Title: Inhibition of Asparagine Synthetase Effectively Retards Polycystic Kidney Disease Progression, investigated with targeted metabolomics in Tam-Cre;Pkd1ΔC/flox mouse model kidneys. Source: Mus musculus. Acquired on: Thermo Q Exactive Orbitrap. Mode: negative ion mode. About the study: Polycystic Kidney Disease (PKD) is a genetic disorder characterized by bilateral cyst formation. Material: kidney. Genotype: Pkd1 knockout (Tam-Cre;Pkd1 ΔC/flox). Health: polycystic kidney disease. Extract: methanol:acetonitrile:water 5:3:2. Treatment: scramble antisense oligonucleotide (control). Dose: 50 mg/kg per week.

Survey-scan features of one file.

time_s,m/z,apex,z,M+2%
121,96.065,6.2e4,-,-
121,462.257,7.5e5,2,-
121,417.211,6.4e5,1,-
121,764.524,6.2e5,-,-
121,738.508,4.0e5,-,-
121,868.607,4.0e5,-,-
121,391.225,1.6e5,-,-
121,285.171,1.2e5,-,-
121,356.226,1.2e5,-,-
121,251.060,1.1e5,-,-
121,465.286,9.9e4,-,-
121,499.265,9.8e4,-,-
121,823.569,9.2e4,-,-
121,792.576,8.9e4,-,-
121,406.263,8.7e4,-,-
121,678.363,8.1e4,-,-
121,221.155,6.5e4,-,-
121,109.041,6.3e4,-,-
121,847.620,6.0e4,-,-
121,270.207,6.6e5,-,-
121,425.258,6.4e5,-,-
121,291.160,1.7e5,-,-
121,760.513,9.4e4,-,-
121,305.082,7.0e4,-,-
121,714.508,6.8e4,-,-
121,313.202,6.5e4,-,-
122,475.265,6.2e5,2,-
122,390.268,3.1e5,1,-
122,351.221,2.4e5,-,-
122,106.041,1.9e5,-,-
122,511.304,1.6e5,-,-
122,311.186,8.2e4,-,-
122,223.028,8.1e4,-,-
122,784.505,7.2e4,-,-
122,608.320,6.0e4,-,-
122,469.284,5.1e5,1,-
122,155.108,5.0e5,-,-
122,828.576,3.1e5,1,-
122,432.279,2.5e5,-,-
122,622.336,2.4e5,1,-
122,513.310,1.9e5,-,-
122,389.292,1.8e5,-,-
122,431.228,9.4e4,-,-
122,225.150,7.9e4,-,-
122,159.939,7.0e4,-,-
122,488.272,6.4e4,-,-
122,199.170,5.9e4,-,-
122,842.592,5.8e5,-,-
122,461.249,3.7e5,-,-
122,838.560,2.0e5,-,-
122,277.145,1.4e5,-,-
122,490.281,1.0e5,-,-
123,405.228,6.8e5,1,-
123,143.108,6.1e5,-,-
123,406.242,6.0e5,1,-
123,391.213,3.8e5,1,-
123,869.611,2.4e5,-,-
123,416.248,1.8e5,1,-
123,375.308,8.4e4,-,-
123,445.138,6.5e4,-,-
123,197.061,6.4e5,1,-
123,782.498,4.8e5,-,-
123,382.242,4.5e5,1,-
123,834.529,4.0e5,-,-
123,566.346,3.2e5,-,-
123,745.550,2.5e5,-,-
123,255.079,1.9e5,-,-
123,438.299,1.8e5,-,-
123,439.273,1.2e5,-,-
123,297.047,1.1e5,-,-
123,180.957,9.9e4,-,-
123,295.155,9.2e4,-,-
123,325.250,8.8e4,-,-
123,257.076,6.7e4,-,-
123,489.278,3.9e5,-,-
123,333.247,3.6e5,-,-
123,387.287,3.1e5,-,-
123,365.236,2.0e5,-,-
123,476.273,1.4e5,-,-
123,387.203,1.3e5,-,-
123,571.312,1.3e5,-,-
123,90.059,7.4e4,-,-
123,371.084,6.9e4,-,-
123,334.177,6.8e4,-,-
123,215.165,3.8e5,-,-
123,132.868,3.0e5,-,-
123,229.181,2.9e5,-,-
123,239.165,2.5e5,-,-
123,297.244,9.0e4,-,-
123,501.300,6.4e4,-,-
123,638.367,6.2e4,-,-
124,215.051,2.2e5,-,-
124,783.501,2.2e5,-,-
124,379.234,2.0e5,-,-
124,437.267,1.3e5,-,-
124,409.262,1.2e5,-,-
124,636.388,8.3e4,-,-
124,327.254,6.6e4,-,-
124,251.114,5.9e4,-,-
124,790.537,7.5e4,-,-
124,219.088,6.8e4,-,-
124,837.548,6.2e4,-,-
124,434.294,2.0e5,-,-
124,636.350,1.6e5,-,-
124,364.249,1.5e5,-,-
124,462.257,8.2e4,-,-
124,758.497,7.1e4,-,-
124,185.155,7.0e4,-,-
124,480.309,6.2e5,1,-
124,473.403,4.4e5,1,-
124,299.186,3.3e5,1,-
124,449.312,2.0e5,-,-
124,227.202,1.8e5,-,-
124,557.320,1.6e5,-,-
124,638.440,1.4e5,-,-
124,193.087,1.4e5,-,-
124,809.517,8.9e4,-,-
124,761.575,8.6e4,-,-
124,281.176,8.6e4,-,-
124,453.289,7.9e4,-,-
124,891.595,7.1e4,-,-
124,251.165,7.1e4,-,-
124,87.045,6.7e4,-,-
124,606.341,6.2e4,-,-
124,99.045,6.0e4,-,-
124,173.082,5.9e4,-,-
125,612.261,4.7e5,1,-
125,530.302,3.5e5,1,35
125,271.192,2.9e5,-,-
125,237.150,1.7e5,-,-
125,419.257,1.6e5,-,-
125,427.212,1.5e5,-,-
125,166.051,8.4e4,-,-
125,634.372,8.3e4,-,-
125,500.359,8.1e4,-,-
125,315.218,8.0e4,-,-
125,385.223,7.5e4,-,-
125,585.328,2.3e5,-,-
125,286.202,1.5e5,-,-
125,362.172,1.5e5,-,-
125,305.176,1.3e5,-,-
125,226.181,1.1e5,-,-
125,375.277,1.0e5,-,-
125,433.263,8.2e4,-,-
125,357.228,2.3e5,-,-
125,341.270,1.5e5,-,-
125,508.341,1.2e5,-,-
125,537.331,9.6e4,-,-
125,342.247,8.7e4,-,-
125,187.098,7.8e4,-,-
125,813.541,7.1e4,-,-
125,285.083,6.7e4,-,-
125,224.028,5.6e5,-,-
125,106.041,5.6e5,-,-
125,211.127,1.7e5,-,-
125,285.065,1.1e5,-,-
125,487.256,6.9e4,-,-
125,387.239,6.0e4,-,-
126,80.917,6.0e5,-,-
126,358.242,3.4e5,1,-
126,640.292,2.8e5,1,-
126,346.177,2.7e5,-,-
126,229.145,1.1e5,-,-
126,436.283,1.0e5,-,-
126,463.289,9.5e4,-,-
126,464.314,9.2e4,-,-
126,134.035,6.3e4,-,-
126,392.292,6.0e4,-,-
126,193.123,6.2e5,1,-
126,259.137,5.4e5,-,-
126,311.117,3.2e5,-,-
126,283.191,2.5e5,-,-
126,558.333,2.2e5,1,-
126,405.268,1.6e5,-,-
126,335.223,1.2e5,-,-
126,163.040,1.1e5,-,-
126,372.138,1.0e5,-,-
126,585.352,8.9e4,-,-
126,146.035,8.8e4,-,-
126,160.038,8.7e4,-,-
126,418.271,5.8e4,-,-
126,724.519,5.7e4,-,-
126,357.123,4.0e5,-,-
126,245.121,2.0e5,-,-
126,421.263,1.6e5,-,-
126,826.560,9.1e4,-,-
126,523.419,8.4e4,-,-
126,147.947,5.6e4,-,-
127,395.244,4.0e5,-,-
127,806.498,3.0e5,-,-
127,638.368,1.5e5,-,-
127,531.333,1.2e5,-,-
127,377.200,8.2e4,-,-
127,708.445,7.5e4,-,-
127,462.325,7.4e4,-,-
127,373.223,6.7e4,-,-
127,313.165,6.5e4,-,-
127,371.138,5.4e5,-,-
127,251.060,3.5e5,-,-
127,473.218,2.1e5,-,-
127,365.233,9.0e4,-,-
127,624.352,8.7e4,-,-
127,113.061,7.4e4,-,-
127,922.491,7.3e4,-,-
127,389.255,6.6e4,-,-
127,129.092,6.4e4,-,-
127,271.148,6.1e4,-,-
127,185.155,5.8e4,-,-
127,429.180,5.3e5,-,-
127,93.824,7.6e4,-,-
127,287.187,7.3e4,-,-
127,315.181,7.3e4,-,-
127,759.566,5.8e5,1,-
127,384.258,2.8e5,-,-
127,195.139,2.0e5,-,-
127,315.197,1.6e5,-,-
127,373.045,1.5e5,-,-
127,180.067,1.0e5,-,-
127,384.175,8.5e4,-,-
127,333.207,7.7e4,-,-
127,329.092,6.6e4,-,-
128,223.134,2.8e5,-,-
128,419.283,2.0e5,-,-
128,822.566,1.8e5,-,-
128,341.233,1.6e5,-,-
128,479.320,1.3e5,-,-
128,343.107,1.0e5,-,-
128,578.346,9.2e4,-,-
128,227.165,6.3e5,1,-
128,243.160,1.4e5,-,-
128,297.207,1.4e5,-,-
128,399.239,1.1e5,-,-
128,837.548,9.3e4,-,-
128,639.371,6.1e4,-,-
128,325.078,2.1e5,-,-
128,222.077,1.3e5,-,-
128,78.919,5.5e5,-,-
128,366.164,3.4e5,-,-
128,253.123,2.5e5,-,-
128,169.123,1.9e5,-,-
128,219.103,1.4e5,-,-
128,841.579,1.3e5,-,-
128,365.232,1.1e5,-,-
128,489.213,1.0e5,-,-
128,365.203,9.1e4,-,-
128,373.135,7.4e4,-,-
128,313.202,7.3e4,-,-
128,345.283,6.7e4,-,-
129,285.207,4.0e5,1,-
129,434.266,2.3e5,-,-
129,374.245,2.0e5,-,-
129,448.175,1.9e5,-,-
129,207.139,1.8e5,-,-
129,420.250,1.8e5,-,-
129,442.329,1.4e5,-,-
129,351.217,1.2e5,-,-
129,249.150,1.0e5,-,-
129,93.824,8.7e4,-,-
129,261.985,6.6e4,-,-
129,371.244,5.4e5,1,-
129,746.553,9.5e4,-,-
129,155.071,5.9e4,-,-
129,241.181,5.7e5,1,-
129,443.196,5.4e5,1,-
129,367.161,3.7e5,-,-
129,566.346,3.2e5,1,-
129,366.168,3.1e5,-,-
129,839.487,3.1e5,1,-
129,327.181,1.7e5,-,-
129,449.174,1.4e5,-,-
129,503.163,1.1e5,-,-
129,312.172,9.3e4,-,-
129,891.595,8.9e4,-,-
129,387.239,8.3e4,-,-
129,556.318,7.8e4,-,-
129,295.086,6.6e4,-,-
130,736.519,2.9e5,1,-
130,299.165,1.2e5,-,-
130,565.396,1.1e5,-,-
130,406.307,7.8e4,-,-
130,876.576,7.3e4,-,-
130,273.134,6.2e4,-,-
130,83.025,3.9e5,-,-
130,403.252,1.6e5,-,-
130,631.516,1.5e5,1,-
130,359.262,1.4e5,-,-
130,219.088,8.2e4,-,-
130,369.192,7.9e4,-,-
130,127.040,6.9e4,-,-
130,222.121,6.8e4,-,-
130,309.171,6.5e4,-,-
130,357.247,2.5e5,-,-
130,321.063,2.1e5,-,-
130,390.329,9.1e4,-,-
130,213.186,7.7e4,-,-
130,293.176,2.0e5,-,-
130,687.578,1.3e5,-,-
130,307.078,1.3e5,-,-
130,269.140,8.9e4,-,-
130,312.255,8.4e4,-,-
130,523.295,8.4e4,-,-
130,66.010,8.1e4,-,-
130,770.512,6.1e4,-,-
130,598.371,5.9e4,-,-
131,96.168,5.6e5,-,-
131,96.279,2.7e5,-,-
131,307.200,2.4e5,-,-
131,965.428,2.0e5,-,-
131,253.181,1.4e5,-,-
131,547.422,1.1e5,-,-
131,289.087,9.4e4,-,-
131,501.219,6.8e4,-,-
131,417.322,6.7e4,-,-
131,194.082,4.9e5,-,-
131,389.273,4.5e5,-,-
131,481.313,3.0e5,-,-
131,297.171,2.6e5,-,-
131,512.240,2.2e5,-,-
131,840.576,2.1e5,-,-
131,308.198,1.6e5,-,-
131,435.278,1.6e5,-,-
131,387.294,1.4e5,-,-
131,779.590,1.3e5,1,-
131,268.947,1.1e5,-,-
131,539.326,8.7e4,-,-
131,489.147,7.9e4,-,-
131,113.061,6.5e4,-,-
131,426.187,4.0e5,-,-
131,451.291,3.2e5,-,-
131,786.508,2.9e5,-,-
131,612.404,1.8e5,-,-
131,267.197,1.4e5,-,-
131,455.267,1.1e5,-,-
131,367.168,9.6e4,-,-
131,372.139,9.4e4,-,-
131,385.171,9.1e4,-,-
131,73.029,6.5e4,-,-
131,791.487,6.4e5,1,-
131,383.175,5.9e5,-,-
131,405.304,3.4e5,-,-
131,509.261,3.1e5,-,-
131,417.268,2.8e5,1,-
131,421.299,1.9e5,1,-
131,93.501,1.7e5,-,-
131,457.211,1.4e5,-,-
131,890.591,1.3e5,-,-
131,654.360,1.2e5,-,-
131,136.863,1.1e5,-,-
131,461.349,1.1e5,-,-
131,823.569,1.0e5,-,-
131,677.449,9.5e4,-,-
131,93.612,7.0e4,-,-
131,134.897,6.7e4,-,-
131,307.205,6.3e4,-,-
132,352.202,6.2e5,1,22
132,367.223,4.7e5,-,-
132,617.482,3.5e5,1,-
132,525.435,3.4e5,1,-
132,327.218,2.6e5,-,-
132,427.182,2.5e5,-,-
132,381.195,2.4e5,-,-
132,501.344,2.2e5,-,-
132,404.292,2.0e5,1,-
132,343.267,1.9e5,-,-
132,241.217,1.1e5,-,-
132,309.207,1.0e5,-,-
132,819.550,8.0e4,-,-
132,91.305,7.0e4,-,-
132,527.253,6.4e4,-,-
132,403.325,4.3e5,-,-
132,311.223,4.2e5,1,-
132,611.402,4.2e5,-,-
132,343.228,2.7e5,-,-
132,419.152,2.4e5,-,-
132,137.892,1.9e5,-,-
132,318.905,1.6e5,-,-
132,408.269,1.6e5,-,-
132,486.897,1.5e5,-,-
132,207.106,1.5e5,-,-
132,256.236,1.3e5,-,-
132,421.148,1.3e5,-,-
132,101.024,1.1e5,-,-
132,253.145,1.0e5,-,-
132,688.581,9.8e4,-,-
132,452.294,9.4e4,-,-
132,93.824,9.0e4,-,-
132,905.517,8.5e4,-,-
132,345.283,7.6e4,-,-
132,741.471,7.1e4,-,-
132,808.550,6.4e4,-,-
132,185.155,6.3e4,-,-
132,428.874,6.9e5,-,-
132,430.871,5.9e5,-,-
132,426.877,4.6e5,-,-
132,90.834,3.9e5,-,-
132,225.150,3.0e5,-,-
132,488.895,2.7e5,-,-
132,490.892,2.7e5,-,-
132,432.868,2.5e5,-,-
132,476.876,2.2e5,-,-
